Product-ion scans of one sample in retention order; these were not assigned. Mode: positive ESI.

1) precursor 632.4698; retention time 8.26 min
  97.1047	35%
  108.0852	34%
  133.0885	34%
  134.0866	28%
  142.0935	30%
  149.0629	27%
  182.0195	29%
  201.0373	28%
  203.0903	31%
  275.2371	29%
  321.2018	31%
  333.2761	80%
  337.1048	100%
  359.1965	42%
  411.3564	45%
  447.2604	36%
  629.4070	31%
  630.4370	29%

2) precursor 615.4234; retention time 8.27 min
  133.0723	5%
  147.0019	5%
  152.1138	5%
  175.1156	5%
  217.1608	5%
  255.1183	9%
  335.1813	6%
  337.1010	11%
  338.1044	5%
  366.1571	5%
  413.9315	5%
  493.3498	6%
  498.2949	5%
  541.3537	6%
  570.3549	5%
  612.4067	41%
  612.9180	17%
  613.4138	100%

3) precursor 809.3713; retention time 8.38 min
  184.0690	6%
  337.1029	19%
  338.1091	7%
  439.1930	5%
  493.3470	3%
  495.2548	100%
  496.2593	36%
  497.2627	5%
  748.4689	2%

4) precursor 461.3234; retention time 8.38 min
  91.0549	10%
  95.0832	7%
  131.0812	7%
  145.1026	7%
  161.1305	10%
  173.0961	8%
  183.1154	19%
  185.1308	8%
  189.0895	10%
  189.1638	8%
  191.1116	6%
  197.1360	14%
  199.1481	10%
  211.1480	7%
  239.1776	11%
  293.1317	8%
  379.3339	18%
  461.3204	100%

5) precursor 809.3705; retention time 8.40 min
  95.0477	4%
  133.0835	5%
  184.0707	9%
  191.0683	5%
  279.1961	4%
  322.3077	5%
  337.1031	32%
  365.1346	7%
  393.1845	8%
  465.3246	6%
  495.2561	100%
  495.3532	5%
  496.2558	29%
  497.2816	8%
  517.4486	6%
  765.5088	4%
  806.5591	11%
  807.4963	6%

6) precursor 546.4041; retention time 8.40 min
  89.0652	5%
  133.0911	9%
  143.0328	4%
  145.0905	5%
  149.0939	4%
  158.0490	4%
  192.1133	5%
  215.0817	5%
  231.1008	5%
  233.0760	8%
  234.0543	4%
  287.0498	5%
  289.2511	5%
  337.1043	46%
  338.1069	24%
  383.2931	7%
  509.3177	6%
  546.4024	100%

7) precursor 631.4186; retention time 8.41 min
  107.0911	6%
  133.0832	12%
  142.1290	5%
  173.1506	5%
  185.0103	8%
  185.1604	7%
  203.0588	6%
  217.1574	6%
  279.2081	7%
  296.2213	5%
  337.0945	10%
  395.2505	5%
  395.3597	8%
  414.3761	8%
  449.3916	5%
  628.3909	9%
  629.4440	8%
  631.4188	100%

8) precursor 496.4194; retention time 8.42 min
  89.0245	20%
  89.0557	14%
  133.0851	34%
  177.1117	16%
  269.1290	10%
  329.0837	24%
  365.1976	18%
  383.1328	15%
  385.1440	87%
  386.1494	16%
  439.1950	12%
  440.2015	9%
  441.2085	100%
  441.3501	10%
  442.2086	25%
  479.3965	12%
  493.3258	20%
  494.3289	13%

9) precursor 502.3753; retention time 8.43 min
  105.0323	2%
  121.0643	4%
  133.0924	2%
  136.0774	2%
  138.0302	2%
  164.9202	2%
  221.0692	2%
  243.2257	3%
  248.1526	2%
  288.1447	2%
  347.1917	2%
  355.3386	3%
  394.3161	2%
  473.9708	2%
  499.3458	4%
  500.3554	2%
  500.3858	4%
  502.3787	100%

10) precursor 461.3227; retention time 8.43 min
  117.0868	5%
  131.0833	6%
  145.0979	5%
  155.0691	4%
  157.0959	9%
  171.1132	4%
  173.1297	4%
  175.1133	4%
  197.1461	4%
  198.1311	4%
  236.0674	5%
  251.1566	4%
  261.2254	6%
  267.1711	11%
  338.1581	5%
  425.3382	4%
  458.3455	7%
  461.3212	100%

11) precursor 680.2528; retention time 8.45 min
  337.1028	42%
  338.1106	8%
  365.1342	100%
  366.1372	23%
  367.1359	4%
  677.2305	3%

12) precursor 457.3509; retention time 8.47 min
  109.0995	2%
  133.1024	1%
  149.1298	2%
  173.1310	3%
  175.1478	3%
  187.1449	3%
  203.1431	1%
  215.1446	2%
  265.1901	1%
  403.3299	3%
  419.3341	1%
  421.3446	14%
  422.3528	4%
  437.3400	7%
  438.3463	2%
  439.3587	2%
  455.3518	18%
  457.3487	100%

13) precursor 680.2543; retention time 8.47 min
  337.1030	50%
  338.1088	9%
  365.1350	100%
  366.1375	18%
  367.1461	3%
  514.4074	4%
  677.2300	4%

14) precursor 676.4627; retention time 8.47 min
  163.0735	8%
  184.0685	5%
  337.1026	49%
  338.1093	4%
  365.1348	100%
  366.1393	13%
  512.4298	10%
  514.4097	13%
  515.4146	3%

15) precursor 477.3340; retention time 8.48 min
  129.0724	5%
  135.1159	10%
  152.0034	7%
  161.1576	7%
  163.0969	11%
  165.0939	6%
  166.9193	5%
  191.1742	5%
  198.0607	8%
  219.2171	6%
  221.1173	7%
  252.0483	8%
  262.0428	6%
  285.0704	5%
  307.1031	7%
  313.0712	5%
  475.3230	7%
  477.3318	100%

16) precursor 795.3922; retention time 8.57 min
  184.0757	5%
  217.1028	3%
  297.8307	3%
  300.2963	2%
  306.8521	2%
  337.1027	32%
  337.2003	3%
  338.1085	8%
  421.9799	2%
  425.2015	2%
  481.2763	100%
  482.2769	30%
  483.2805	10%
  580.4531	2%
  601.3098	8%
  601.3263	9%
  602.3240	4%
  689.3465	3%

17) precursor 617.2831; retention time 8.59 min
  133.0996	8%
  139.1104	5%
  164.9178	11%
  181.1150	6%
  191.1828	4%
  203.0130	6%
  203.0529	11%
  259.0477	5%
  337.0951	8%
  338.1169	6%
  411.3607	9%
  543.2202	6%
  545.3758	5%
  561.2431	5%
  562.2319	7%
  614.4376	8%
  615.4246	18%
  617.2836	100%

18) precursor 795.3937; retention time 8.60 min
  168.1071	2%
  184.0717	7%
  219.1193	2%
  306.8507	3%
  337.1015	29%
  337.1708	3%
  338.1075	10%
  365.1395	3%
  395.3716	3%
  479.2575	5%
  480.2613	3%
  481.2769	100%
  482.2811	26%
  483.2872	10%
  601.2848	3%
  601.3154	4%
  602.3108	3%
  793.4472	3%

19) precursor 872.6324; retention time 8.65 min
  133.0849	16%
  265.2538	4%
  266.2551	4%
  309.2788	100%
  310.2835	16%
  335.2953	5%
  337.1065	6%
  352.2728	4%
  353.3016	7%
  354.3078	4%
  441.3557	4%
  476.3133	4%
  493.3533	5%
  545.3859	4%
  601.3005	8%
  714.4207	4%
  870.5670	5%
  872.6346	10%

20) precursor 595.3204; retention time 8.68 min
  162.9791	9%
  180.9884	65%
  198.9990	8%
  207.0003	6%
  216.9904	9%
  218.9986	7%
  234.9954	13%
  237.0541	11%
  244.9778	7%
  262.9931	100%
  263.9959	18%
  264.9993	6%
  283.1522	6%
  319.0501	7%
  337.1049	8%
  381.3494	6%
  393.1287	8%
  449.1909	9%

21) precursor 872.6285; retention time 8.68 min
  115.0711	6%
  133.0880	8%
  142.9377	5%
  177.1084	11%
  179.1413	7%
  191.1041	7%
  195.1368	7%
  208.2083	5%
  265.2510	7%
  279.2281	5%
  309.2769	100%
  310.2801	20%
  353.1947	6%
  404.8359	6%
  421.3559	5%
  442.3754	6%
  710.5876	6%
  751.5026	5%

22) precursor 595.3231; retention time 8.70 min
  116.9953	9%
  135.0485	9%
  152.9919	10%
  155.0664	9%
  157.0992	12%
  162.9792	28%
  173.0811	13%
  180.9879	100%
  196.9834	14%
  199.9992	11%
  235.0011	27%
  237.0498	18%
  262.9929	45%
  263.2650	9%
  283.2632	12%
  319.0541	11%
  337.1001	12%
  413.3813	18%

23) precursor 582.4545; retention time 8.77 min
  111.0772	5%
  125.0643	6%
  133.0832	13%
  139.1296	6%
  143.0304	9%
  167.1064	7%
  180.9827	5%
  183.1020	7%
  249.1428	6%
  257.2190	6%
  262.9883	6%
  267.1485	11%
  283.2612	100%
  284.2668	17%
  303.2314	7%
  337.1024	9%
  351.3249	6%
  525.3007	7%

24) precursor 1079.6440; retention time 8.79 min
  337.1138	9%
  338.1068	6%
  375.2222	6%
  471.3483	6%
  483.3345	6%
  499.2599	6%
  533.2305	7%
  551.3163	100%
  552.3236	34%
  575.3195	7%
  610.3187	10%
  733.3248	7%
  742.3232	7%
  786.5970	10%
  831.1332	6%
  860.6116	8%
  1060.6807	6%
  1077.6761	6%

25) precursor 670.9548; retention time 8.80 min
  109.0996	16%
  117.0889	17%
  175.1314	34%
  186.1210	23%
  211.1665	17%
  233.1669	19%
  283.2659	20%
  331.2122	16%
  389.2491	22%
  505.3087	13%
  505.3439	22%
  506.3492	12%
  561.3510	13%
  563.3671	25%
  564.3724	12%
  667.9775	12%
  668.9711	15%
  670.9527	100%

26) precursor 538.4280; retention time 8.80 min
  118.0902	5%
  199.1144	4%
  217.1037	10%
  250.9458	3%
  256.2592	4%
  257.2620	4%
  282.2850	4%
  283.2599	100%
  284.2626	15%
  317.2056	5%
  325.1999	3%
  337.0997	7%
  338.0883	4%
  403.2089	3%
  477.3237	3%
  487.2859	3%
  499.3402	5%
  521.3974	6%

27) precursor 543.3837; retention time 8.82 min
  111.0786	5%
  121.0984	4%
  164.9179	3%
  165.0573	4%
  177.0526	7%
  179.0689	6%
  195.1386	4%
  207.0589	4%
  207.1012	4%
  223.0577	24%
  235.0825	4%
  269.0603	14%
  270.0665	4%
  285.2912	4%
  288.9230	4%
  337.1014	16%
  541.3359	4%
  543.3848	100%

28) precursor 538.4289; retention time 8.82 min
  89.0584	8%
  117.0671	6%
  135.1172	5%
  144.0437	6%
  155.0450	5%
  161.0942	5%
  205.1204	6%
  210.0768	6%
  217.1001	6%
  237.1322	6%
  273.2010	5%
  281.0863	6%
  283.2604	100%
  284.2703	12%
  323.1750	8%
  495.3180	5%
  506.3300	7%
  536.3569	16%

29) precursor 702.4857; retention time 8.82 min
  115.0754	2%
  117.0927	3%
  135.1195	3%
  163.0723	3%
  184.0728	100%
  185.0695	5%
  309.2799	3%
  337.2748	4%
  339.2869	4%
  340.2863	4%
  349.2430	3%
  351.0625	3%
  365.1335	10%
  423.1249	4%
  445.2197	3%
  583.3974	4%
  699.4594	3%
  702.4831	36%

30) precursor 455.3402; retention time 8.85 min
  85.0639	4%
  95.0852	5%
  97.1014	6%
  107.0840	5%
  121.1000	4%
  149.1316	5%
  177.0482	4%
  187.0224	4%
  203.1762	5%
  229.1161	4%
  236.1373	6%
  244.1215	4%
  285.2697	6%
  363.2555	4%
  419.3454	5%
  437.3438	4%
  453.3396	8%
  455.3338	100%

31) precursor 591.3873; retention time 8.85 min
  81.0705	8%
  133.0940	7%
  137.0561	6%
  177.1297	7%
  239.1912	6%
  253.2025	6%
  259.2053	9%
  269.1378	6%
  270.1349	8%
  281.2263	10%
  331.2269	8%
  337.0991	17%
  364.2058	7%
  365.1385	10%
  411.3615	100%
  412.3616	51%
  413.3605	6%
  468.3223	6%

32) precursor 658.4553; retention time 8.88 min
  149.0574	21%
  175.1314	17%
  219.2124	18%
  254.0387	17%
  275.1568	17%
  279.0120	23%
  341.2120	16%
  344.2305	21%
  365.1290	38%
  401.2911	23%
  401.4048	15%
  443.3315	19%
  455.3518	17%
  459.2706	15%
  541.3394	17%
  655.4632	27%
  656.4481	19%
  658.4536	100%

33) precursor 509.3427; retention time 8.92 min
  97.1007	10%
  119.0827	8%
  129.8757	9%
  141.0722	10%
  147.1182	10%
  149.0551	9%
  197.0778	10%
  233.1518	9%
  239.1781	12%
  243.2068	9%
  264.2614	9%
  323.2703	15%
  445.3125	12%
  465.3292	15%
  507.2629	14%
  507.3038	21%
  507.3540	23%
  509.3459	100%

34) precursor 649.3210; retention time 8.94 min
  221.0117	3%
  250.1209	2%
  285.0284	2%
  309.2787	5%
  313.0211	4%
  337.1046	100%
  338.1076	17%
  447.1958	2%
  549.2693	3%
  593.2805	3%
  647.3503	2%
  647.4304	4%
  649.3174	32%

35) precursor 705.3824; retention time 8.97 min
  115.0728	3%
  163.0741	4%
  184.0728	100%
  185.0779	8%
  337.1027	10%
  339.2877	4%
  351.0643	4%
  365.1346	70%
  366.1371	18%
  389.2985	3%
  409.2534	4%
  505.3235	3%
  528.4256	3%
  593.2596	3%
  703.3898	3%
  703.4253	3%
  703.4708	5%
  705.3835	45%

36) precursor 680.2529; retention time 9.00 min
  184.0710	2%
  199.1310	4%
  337.1030	44%
  338.1093	9%
  365.1340	100%
  365.3319	3%
  366.1391	23%
  367.1384	3%
  677.3542	5%
  677.4419	3%
  678.4389	3%

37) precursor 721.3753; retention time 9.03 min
  127.0760	6%
  184.0729	22%
  233.0404	7%
  239.1329	6%
  257.0749	7%
  289.1023	6%
  319.2178	6%
  325.1933	7%
  337.0984	19%
  338.1114	8%
  365.1348	11%
  539.4651	6%
  577.5281	6%
  717.5091	10%
  718.4786	10%
  719.4036	10%
  719.4810	29%
  721.3736	100%

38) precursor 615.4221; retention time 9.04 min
  111.1150	4%
  166.1700	4%
  173.1341	5%
  191.1121	5%
  199.1596	5%
  233.1401	5%
  246.2342	5%
  268.1595	4%
  317.1703	10%
  318.1673	5%
  337.1082	16%
  427.3527	8%
  429.3760	4%
  545.4255	6%
  558.4637	4%
  613.3611	4%
  613.4265	15%
  615.4175	100%

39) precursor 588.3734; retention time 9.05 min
  164.9174	2%
  165.0175	14%
  166.0218	4%
  190.9970	31%
  191.9957	3%
  208.9801	2%
  209.0076	80%
  210.0127	6%
  213.0716	3%
  227.0174	4%
  237.0020	100%
  238.0042	13%
  239.0024	2%
  255.0124	51%
  256.0121	8%
  275.0834	2%
  305.2386	3%
  311.0746	5%

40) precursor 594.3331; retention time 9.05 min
  167.1553	10%
  184.2331	10%
  200.1322	10%
  391.2071	26%
  419.2056	14%
  427.2358	9%
  463.1983	26%
  479.3394	10%
  481.2049	30%
  482.2011	12%
  483.2036	10%
  536.2480	11%
  537.2681	59%
  538.2672	36%
  591.3239	11%
  592.3389	14%
  592.5021	13%
  594.3355	100%

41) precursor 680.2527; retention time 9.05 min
  133.0830	3%
  139.1115	3%
  184.0727	4%
  337.1033	43%
  338.1078	13%
  365.1347	100%
  366.1380	22%
  367.1424	6%
  677.3834	3%
  677.4529	2%

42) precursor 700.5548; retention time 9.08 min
  117.0889	17%
  133.0847	28%
  184.0733	100%
  321.0634	16%
  337.1019	31%
  339.2949	14%
  349.0547	66%
  350.0681	16%
  351.0689	37%
  367.0658	21%
  369.2299	14%
  389.2510	35%
  423.1254	18%
  445.2681	15%
  447.2861	18%
  505.3324	19%
  563.3740	16%
  679.4523	18%

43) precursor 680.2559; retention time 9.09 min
  184.0703	4%
  199.1313	3%
  337.1037	47%
  338.1078	13%
  365.1343	100%
  366.1367	17%
  367.1322	3%
  677.4570	3%
  678.4284	2%

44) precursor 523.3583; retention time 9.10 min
  97.9895	7%
  108.9763	6%
  115.0501	8%
  115.0754	6%
  153.1253	6%
  227.1339	12%
  261.1232	8%
  267.1717	6%
  309.2784	11%
  321.1887	7%
  337.1077	7%
  338.1025	7%
  477.3284	6%
  481.3671	8%
  502.3638	8%
  521.3171	7%
  521.4537	8%
  523.3625	100%

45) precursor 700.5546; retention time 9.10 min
  117.0897	34%
  159.1336	14%
  163.0728	26%
  175.1330	32%
  184.0722	100%
  233.1694	14%
  293.0801	13%
  321.0594	39%
  337.1058	35%
  338.1100	22%
  349.0510	36%
  351.0716	58%
  367.0659	34%
  367.2816	13%
  369.0758	25%
  684.5238	17%
  698.4651	17%
  698.9630	31%

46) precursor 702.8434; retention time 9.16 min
  184.0712	100%
  233.1817	6%
  337.1089	6%
  337.2766	6%
  339.2895	8%
  351.0737	7%
  365.1343	21%
  369.0791	15%
  425.1385	6%
  438.2901	7%
  540.4688	5%
  541.4686	7%
  542.4383	8%
  622.4247	5%
  679.4402	5%
  699.4252	7%
  699.9662	5%
  700.4924	7%

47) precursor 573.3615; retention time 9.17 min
  101.0261	10%
  117.0894	10%
  161.1311	14%
  165.0167	18%
  171.0253	14%
  183.0254	30%
  184.0258	13%
  193.0139	15%
  211.0201	35%
  239.0162	28%
  257.0288	100%
  258.0292	17%
  261.1054	21%
  313.2722	15%
  337.1037	17%
  365.1355	32%
  571.4120	16%
  571.4482	10%

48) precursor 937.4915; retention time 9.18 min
  177.1056	3%
  211.0998	3%
  283.2634	12%
  337.1028	8%
  365.1311	4%
  405.2394	3%
  424.2795	3%
  587.3652	4%
  595.3416	100%
  596.3457	31%
  597.3454	4%
  621.3512	3%
  933.9676	3%
  934.6288	5%
  935.6409	6%
  935.6755	5%
  935.7343	4%
  937.4898	7%

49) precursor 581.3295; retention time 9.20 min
  125.0571	9%
  127.1119	9%
  127.1412	9%
  131.0876	10%
  197.1554	9%
  263.9547	10%
  267.1597	12%
  305.1310	15%
  407.1938	9%
  408.1924	12%
  426.2270	9%
  433.3021	12%
  479.2622	12%
  481.2714	17%
  525.2601	19%
  578.4122	12%
  579.3506	17%
  581.3285	100%

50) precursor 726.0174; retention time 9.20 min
  117.0889	47%
  131.1087	22%
  173.1167	28%
  175.1329	100%
  186.1236	43%
  215.1474	22%
  233.1759	44%
  244.1621	26%
  271.2721	23%
  302.7067	24%
  313.2042	28%
  315.2185	23%
  337.1004	28%
  365.1447	23%
  505.3396	21%
  621.4132	22%
  722.3758	21%
  723.5519	33%

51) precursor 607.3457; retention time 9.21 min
  88.0485	9%
  125.0941	9%
  153.0130	15%
  185.1355	9%
  189.0829	10%
  195.1059	10%
  265.7822	9%
  323.2642	9%
  351.2131	10%
  449.3227	12%
  497.2102	10%
  498.2232	9%
  549.2616	12%
  551.2770	17%
  552.2827	14%
  604.4460	13%
  605.3443	13%
  607.3447	100%

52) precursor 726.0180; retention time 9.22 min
  117.0912	100%
  157.1216	33%
  158.1239	33%
  175.1332	99%
  195.1451	29%
  215.1395	32%
  233.1759	74%
  291.2136	35%
  365.1316	48%
  389.2484	31%
  407.2965	27%
  447.2915	42%
  505.3321	74%
  563.3651	45%
  622.4227	27%
  723.3793	28%
  723.4808	58%
  723.5339	36%

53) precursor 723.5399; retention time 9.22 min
  117.0913	29%
  157.1201	13%
  175.1322	45%
  201.1594	12%
  215.1510	10%
  224.1731	10%
  233.1746	44%
  271.2087	12%
  291.2146	17%
  299.7302	10%
  349.2802	11%
  365.1403	15%
  365.3446	12%
  407.3000	21%
  542.4412	100%
  543.4498	28%
  679.4617	11%
  721.3857	50%

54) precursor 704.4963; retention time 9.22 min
  157.1229	10%
  163.0756	7%
  175.1301	8%
  184.0732	61%
  185.0775	9%
  233.1761	15%
  365.1349	83%
  369.0767	8%
  377.3275	7%
  522.4527	19%
  524.4343	9%
  540.4622	90%
  541.4619	26%
  542.4379	100%
  543.4449	27%
  544.4500	8%
  679.4612	7%
  702.5076	17%

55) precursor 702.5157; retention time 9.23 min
  117.0913	17%
  175.1334	9%
  184.0739	61%
  337.1070	15%
  337.2766	9%
  365.1350	11%
  367.0643	8%
  369.0912	9%
  425.1411	10%
  522.4517	9%
  540.4605	100%
  541.4638	17%
  542.4432	97%
  543.4432	21%
  699.4671	12%
  700.3975	8%
  700.4843	9%
  702.5174	24%

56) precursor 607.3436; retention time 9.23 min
  175.1429	8%
  210.0763	6%
  221.1851	10%
  255.2348	8%
  271.0041	8%
  293.1255	7%
  337.1059	7%
  347.1665	8%
  367.1336	7%
  493.2004	6%
  549.2622	8%
  550.3156	6%
  551.2856	21%
  553.2794	6%
  605.3235	24%
  605.3629	16%
  605.4122	11%
  607.3470	100%

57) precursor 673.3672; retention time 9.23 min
  177.0555	11%
  237.2334	11%
  251.1278	26%
  279.1247	30%
  295.0889	11%
  305.0640	30%
  324.0739	12%
  351.1464	13%
  365.1358	15%
  407.2011	89%
  408.2085	27%
  543.2270	19%
  565.3949	11%
  599.2997	12%
  617.3093	21%
  618.3199	11%
  671.4830	15%
  673.3681	100%

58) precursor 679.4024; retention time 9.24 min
  227.1635	2%
  337.1044	34%
  338.1093	8%
  339.1071	2%
  365.1348	100%
  366.1408	22%
  367.1541	2%
  436.2220	2%
  537.4905	2%
  549.2729	3%
  623.3347	5%
  677.3959	2%
  677.4487	3%
  679.4015	60%

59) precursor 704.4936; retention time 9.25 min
  157.1197	11%
  184.0714	93%
  186.0752	13%
  233.1735	23%
  337.1053	18%
  365.1338	100%
  389.2569	11%
  425.1505	15%
  447.2912	11%
  505.3435	12%
  522.4531	13%
  540.4626	97%
  541.4603	38%
  542.4381	54%
  543.4514	27%
  701.4192	14%
  701.5038	12%
  702.5173	26%

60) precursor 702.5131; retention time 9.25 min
  117.0936	15%
  175.1321	13%
  184.0726	100%
  233.1762	31%
  309.2205	17%
  337.1038	55%
  338.1150	18%
  365.1331	24%
  369.0826	16%
  377.3188	18%
  425.1469	19%
  522.4454	15%
  523.4464	15%
  540.4629	93%
  541.4642	21%
  542.4436	64%
  543.4393	13%
  702.5113	27%

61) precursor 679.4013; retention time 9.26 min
  87.0416	3%
  120.1237	2%
  126.0919	3%
  184.0286	2%
  199.1325	3%
  203.1358	3%
  243.1006	2%
  307.0786	2%
  337.1049	40%
  338.1079	10%
  365.1360	78%
  366.1387	22%
  409.2226	2%
  550.2701	3%
  623.3373	3%
  662.6107	2%
  677.3916	7%
  679.4005	100%

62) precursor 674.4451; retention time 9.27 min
  149.0573	15%
  163.0741	18%
  251.1258	33%
  277.0687	59%
  279.1240	27%
  305.0658	69%
  306.0729	23%
  323.0768	100%
  324.0803	15%
  333.1316	22%
  337.1087	36%
  351.1357	14%
  365.1338	43%
  379.1375	73%
  407.2091	28%
  435.1942	22%
  509.2734	25%
  672.4498	17%

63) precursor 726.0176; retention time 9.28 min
  117.0906	100%
  157.1229	27%
  175.1325	72%
  186.1228	47%
  215.1618	27%
  231.1584	15%
  233.1730	75%
  244.1652	40%
  262.1980	20%
  291.2143	25%
  389.2497	40%
  447.2932	43%
  503.3138	14%
  505.3334	28%
  563.3790	29%
  621.4112	21%
  679.4510	21%
  723.3843	19%

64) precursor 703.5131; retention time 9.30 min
  117.0894	17%
  157.1230	9%
  175.1326	21%
  184.0730	100%
  185.0777	10%
  196.1261	9%
  233.1743	27%
  365.1330	20%
  377.3217	12%
  479.1871	12%
  522.4491	19%
  540.4594	57%
  541.4704	34%
  542.4401	15%
  543.4493	10%
  679.4418	10%
  701.4404	13%
  701.5128	44%

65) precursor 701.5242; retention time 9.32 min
  117.0900	28%
  118.0935	11%
  173.1157	13%
  175.1318	36%
  184.0731	70%
  233.1731	34%
  273.1902	15%
  339.2838	18%
  407.2990	11%
  505.3329	10%
  540.4608	100%
  541.4640	40%
  542.4448	19%
  563.3754	12%
  564.3831	10%
  679.4585	12%
  699.4787	10%
  701.5264	25%

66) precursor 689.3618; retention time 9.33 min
  184.0757	12%
  197.0104	10%
  215.0175	12%
  225.0757	8%
  271.0772	20%
  337.1061	18%
  395.1979	13%
  423.1974	21%
  442.2183	10%
  479.2585	54%
  480.2587	20%
  497.2715	42%
  549.4849	10%
  624.4365	8%
  633.3062	14%
  685.5145	8%
  687.4952	25%
  689.3633	100%

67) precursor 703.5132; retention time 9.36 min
  117.0888	17%
  137.1051	9%
  138.0899	10%
  159.1355	10%
  175.1326	24%
  176.1387	16%
  184.0731	100%
  186.1219	17%
  233.1708	12%
  313.1991	9%
  365.1338	38%
  505.3385	9%
  540.4600	92%
  541.4656	33%
  542.4443	10%
  563.3771	16%
  700.4819	11%
  701.5015	14%

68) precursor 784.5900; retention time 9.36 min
  97.1004	3%
  133.0841	5%
  147.0520	3%
  177.1109	7%
  184.0724	100%
  184.1134	5%
  185.0725	7%
  273.1873	3%
  311.2924	8%
  312.2953	4%
  337.0972	7%
  379.3560	4%
  627.4661	3%
  737.4899	3%
  780.5364	4%
  780.5756	3%
  781.5559	4%
  784.5909	12%

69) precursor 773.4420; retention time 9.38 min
  184.0720	22%
  293.0275	4%
  337.0994	19%
  338.1075	6%
  340.1265	2%
  365.0131	4%
  383.0266	5%
  457.3045	4%
  459.3220	100%
  460.3247	41%
  461.3291	4%
  477.3292	4%
  495.1444	4%
  625.2831	4%
  770.4800	3%
  771.3856	3%
  771.5554	5%
  771.6126	2%

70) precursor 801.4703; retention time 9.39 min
  121.1003	4%
  184.0825	5%
  195.0988	5%
  262.2532	5%
  331.2185	5%
  337.1045	8%
  365.1332	61%
  366.1435	18%
  437.3555	6%
  459.3197	100%
  460.3227	27%
  461.3265	15%
  462.7112	4%
  477.2988	5%
  477.3287	6%
  799.5056	5%
  799.5875	23%
  799.6463	6%

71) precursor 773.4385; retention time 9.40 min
  117.0904	3%
  184.0761	15%
  195.0034	2%
  252.1286	2%
  265.1179	2%
  293.0228	3%
  337.1040	22%
  338.1068	8%
  339.0337	2%
  365.0144	5%
  439.0792	3%
  459.3214	100%
  460.3250	40%
  461.3228	7%
  463.3489	2%
  770.6218	3%
  771.5128	4%
  771.5673	3%

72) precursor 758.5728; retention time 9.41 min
  117.0942	10%
  143.1046	16%
  184.0724	100%
  226.9486	8%
  243.2100	13%
  260.2349	46%
  265.1216	10%
  300.2914	11%
  349.2565	10%
  365.1369	8%
  459.3225	9%
  542.5154	8%
  560.4958	12%
  561.5102	8%
  563.3723	9%
  577.5148	8%
  755.5619	17%
  756.5679	9%

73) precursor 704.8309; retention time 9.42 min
  117.0902	29%
  142.9386	18%
  175.1314	48%
  184.0719	100%
  233.1719	32%
  343.2484	17%
  351.0688	24%
  353.0818	19%
  365.1361	97%
  369.0764	24%
  387.2308	18%
  407.2928	18%
  540.4661	41%
  543.4224	19%
  585.4159	43%
  621.4149	19%
  701.5024	31%
  702.5315	28%

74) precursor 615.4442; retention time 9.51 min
  109.0638	6%
  109.1015	6%
  153.0708	6%
  181.0805	8%
  185.1367	6%
  194.1291	6%
  239.1643	6%
  261.1362	11%
  280.2370	6%
  307.2581	8%
  312.2927	11%
  326.8150	6%
  421.3433	8%
  423.3582	7%
  612.5060	7%
  613.4087	9%
  613.4539	21%
  615.4484	100%

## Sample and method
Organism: Homo sapiens
Mass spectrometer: maXis
Study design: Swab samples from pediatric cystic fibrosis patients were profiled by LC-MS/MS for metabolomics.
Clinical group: pediatric cystic fibrosis
Method: maXis LC-MS/MS
Title: Pediatric CF samples
MassIVE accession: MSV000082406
